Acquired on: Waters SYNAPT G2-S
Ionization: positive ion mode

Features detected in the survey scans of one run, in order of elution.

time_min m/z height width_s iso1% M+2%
3.32 179.065 1.9e3 28 - -
3.32 273.166 1.7e3 20 - -
3.32 293.100 1.5e3 24 - -
3.32 187.112 1.4e3 20 - -
3.32 275.089 1.3e3 33 - -
3.32 275.127 1.1e3 60 - -
3.32 232.100 9.0e2 24 - -
3.32 249.147 8.3e2 17 - -
3.32 465.172 7.9e2 15 - -
3.32 297.166 7.0e2 77 - -
3.32 229.083 6.6e2 52 - -
3.32 116.071 4.8e2 28 - -
3.32 331.114 4.3e2 37 - -
3.40 277.105 1.7e3 20 - -
3.40 189.054 5.9e2 37 - -
3.40 333.137 5.3e2 37 - -
3.46 203.070 1.9e3 21 - -
3.46 291.119 1.4e3 20 - -
3.46 229.141 1.3e3 28 - -
3.46 259.095 1.0e3 57 - -
3.46 295.187 7.9e2 53 - -
3.46 399.128 3.6e2 28 - -
3.54 455.224 1.8e3 12 - -
3.54 309.129 1.6e3 53 - -
3.54 455.191 1.0e3 32 - -
3.54 288.126 9.9e2 28 - -
3.54 125.060 5.7e2 33 - -
3.60 209.079 1.8e3 21 - -
3.60 448.253 1.5e3 20 - -
3.60 371.167 7.8e2 17 - -
3.68 305.185 1.5e3 20 - -
3.68 394.195 1.0e3 20 - -
3.68 341.156 7.3e2 36 - -
3.74 305.135 1.4e3 36 - -
3.74 365.120 1.0e3 23 - -
3.74 267.157 7.8e2 48 - -
3.74 149.132 4.4e2 25 - -
3.74 389.118 4.4e2 33 - -
3.80 173.078 1.7e3 41 - -
3.80 239.090 1.6e3 15 - -
